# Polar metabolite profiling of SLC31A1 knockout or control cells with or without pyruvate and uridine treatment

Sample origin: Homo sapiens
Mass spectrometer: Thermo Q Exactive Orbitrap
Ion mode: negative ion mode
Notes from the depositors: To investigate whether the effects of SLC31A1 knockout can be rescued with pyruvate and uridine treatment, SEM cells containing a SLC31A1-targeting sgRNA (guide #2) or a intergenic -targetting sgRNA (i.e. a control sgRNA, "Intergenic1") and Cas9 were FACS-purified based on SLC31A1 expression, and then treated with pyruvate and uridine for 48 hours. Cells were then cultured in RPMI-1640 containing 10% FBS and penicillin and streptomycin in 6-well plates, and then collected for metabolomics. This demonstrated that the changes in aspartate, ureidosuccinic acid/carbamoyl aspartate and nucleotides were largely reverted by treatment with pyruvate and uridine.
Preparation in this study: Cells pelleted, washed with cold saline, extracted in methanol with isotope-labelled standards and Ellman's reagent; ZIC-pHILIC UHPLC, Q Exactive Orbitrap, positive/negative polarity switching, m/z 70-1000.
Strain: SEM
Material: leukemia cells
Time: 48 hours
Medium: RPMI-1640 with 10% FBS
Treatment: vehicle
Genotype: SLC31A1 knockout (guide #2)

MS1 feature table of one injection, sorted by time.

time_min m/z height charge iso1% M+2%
2.94 192.030 1.0e5 - - -
2.94 230.986 1.0e5 - - -
2.94 443.095 8.2e4 - - -
2.94 301.995 8.0e4 - - -
2.94 330.980 7.6e4 - - -
2.96 257.030 4.6e5 1 14 -
2.96 216.933 3.7e5 - - -
2.96 148.988 3.6e5 - - -
2.96 321.966 2.3e5 - - -
2.96 287.997 1.8e5 - - -
2.96 398.002 1.5e5 - - -
2.96 108.995 1.4e5 - - -
2.96 413.960 1.3e5 - - -
2.96 281.248 9.0e4 - - -
2.99 128.035 8.0e5 - - -
2.99 151.998 3.9e5 - - -
2.99 260.923 3.7e5 - - -
2.99 139.051 1.2e5 - - -
2.99 379.991 1.1e5 - - -
2.99 131.035 8.6e4 - - -
3.01 462.901 2.0e5 - - -
3.01 368.974 1.3e5 - - -
3.01 413.030 8.1e4 - - -
3.01 151.963 7.7e5 - - -
3.01 123.008 7.0e5 - - -
3.01 461.908 4.4e5 - - -
3.01 166.999 4.0e5 - - -
3.01 186.004 2.3e5 - - -
3.01 153.988 2.1e5 - - -
3.01 149.991 2.0e5 - - -
3.01 178.928 1.8e5 - - -
3.01 367.981 1.4e5 - - -
3.01 280.983 1.1e5 - - -
3.01 204.981 1.1e5 - - -
3.01 213.041 1.1e5 - - -
3.01 291.983 8.6e4 - - -
3.04 167.994 1.1e6 - - -
3.04 71.014 4.0e5 - - -
3.04 876.869 2.6e5 1 43 -
3.04 426.703 1.9e5 - - -
